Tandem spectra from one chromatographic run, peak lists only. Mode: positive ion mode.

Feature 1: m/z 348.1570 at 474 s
[75.0469]=10; [105.0724]=11; [109.1034]=14; [115.9851]=11; [132.0868]=11; [139.0691]=11; [153.0901]=10; [154.9414]=14; [158.1418]=9; [172.9511]=14; [187.0176]=10; [194.1986]=13; [196.0195]=12; [215.0343]=11; [242.1609]=10; [264.9780]=11; [280.9714]=12; [320.1277]=12; [322.1331]=14; [327.1341]=11; [346.3134]=20; [348.1620]=100.

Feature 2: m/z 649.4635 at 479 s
[155.0036]=5; [162.0292]=6; [211.0372]=6; [235.1693]=4; [258.1749]=4; [301.0970]=4; [313.2393]=6; [321.2295]=6; [325.2692]=4; [334.0732]=4; [353.1962]=5; [384.3466]=4; [487.8556]=5; [488.2289]=4; [562.9158]=4; [573.3301]=4; [623.2975]=5; [627.4834]=5; [647.2262]=5; [647.3087]=5; [647.4833]=4; [649.4655]=100.

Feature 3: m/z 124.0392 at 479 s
[80.0529]=7; [124.0412]=100.

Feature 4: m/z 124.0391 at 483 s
[123.0174]=6; [123.0389]=7; [123.0554]=12; [124.0117]=5; [124.0399]=100; [124.0876]=15.

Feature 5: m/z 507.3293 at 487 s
[145.0861]=23; [155.0115]=3; [281.0830]=4; [409.3463]=3; [455.3353]=4; [455.8370]=4; [465.8426]=2; [467.3508]=20; [468.3443]=4; [473.3465]=16; [473.5544]=2; [473.8511]=13; [474.3491]=4; [482.3558]=11; [482.8564]=7; [484.8515]=3; [485.3651]=7; [493.2993]=4; [493.8706]=2; [494.3616]=4; [501.3252]=2; [507.3300]=100.

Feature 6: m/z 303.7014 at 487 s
[97.9916]=10; [116.0050]=6; [119.0892]=7; [133.1007]=6; [143.0354]=7; [147.1167]=7; [161.0482]=11; [161.1319]=12; [189.1622]=6; [233.1608]=9; [242.1612]=11; [251.1709]=18; [260.1704]=17; [272.1868]=6; [281.1875]=11; [283.1900]=6; [289.6890]=11; [292.1933]=100; [292.6960]=37; [293.1969]=15; [301.1966]=14; [303.7004]=7.

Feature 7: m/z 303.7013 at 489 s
[81.0706]=5; [97.9919]=5; [121.1017]=5; [143.0417]=5; [159.1154]=5; [161.0520]=5; [179.0595]=7; [201.1636]=6; [233.1582]=8; [251.1670]=9; [260.1719]=13; [272.1836]=8; [281.1848]=9; [289.6861]=8; [292.1936]=100; [292.6967]=34; [293.1972]=9; [294.1983]=6; [301.1980]=11; [301.6973]=4; [303.7028]=5.

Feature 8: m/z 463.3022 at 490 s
[119.0865]=1; [133.1006]=1; [136.1209]=1; [140.0692]=2; [147.1154]=1; [156.0760]=2; [177.1633]=1; [183.0393]=3; [186.0888]=1; [201.1584]=1; [205.1266]=1; [217.1953]=1; [229.1565]=1; [251.2044]=1; [317.2478]=1; [337.2749]=4; [409.3457]=2; [425.3445]=1; [427.3539]=3; [443.3361]=2; [445.3672]=2; [463.3038]=100.

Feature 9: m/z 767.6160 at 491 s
[323.2555]=100; [324.2582]=19; [467.3492]=15; [468.3523]=5.

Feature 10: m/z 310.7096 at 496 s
[97.9913]=13; [109.1008]=5; [189.1647]=5; [231.1583]=14; [240.1650]=32; [249.1708]=27; [258.1712]=7; [287.6958]=11; [288.1947]=6; [292.2685]=4; [296.6936]=7; [299.2029]=100; [299.7038]=58; [300.2042]=16; [301.2028]=5; [308.2074]=24; [308.7061]=8; [309.1358]=4; [310.7079]=9.

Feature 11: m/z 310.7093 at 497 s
[81.0695]=7; [95.0853]=10; [97.9944]=11; [116.0026]=10; [131.0896]=6; [135.1189]=11; [139.0214]=6; [147.1197]=6; [173.1343]=8; [203.1785]=6; [231.1593]=22; [235.0965]=6; [240.1641]=52; [249.1651]=13; [287.6904]=7; [292.2735]=7; [299.2034]=100; [299.7015]=59; [300.2069]=8; [308.2072]=27; [308.7036]=9; [309.1270]=7.

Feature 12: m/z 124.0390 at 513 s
[113.9635]=7; [121.0274]=8; [124.0410]=100.

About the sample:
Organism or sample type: Mus musculus
Instrument: Bruker impact HD (Q-TOF)
Preparation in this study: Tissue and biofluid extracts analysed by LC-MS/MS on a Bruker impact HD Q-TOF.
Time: embryonic day 17.5
Treatment: poly(I:C) (maternal immune stimulation)
Title: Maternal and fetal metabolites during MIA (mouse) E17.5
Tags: Microbiome, pregnancy, fetomaternal
Repository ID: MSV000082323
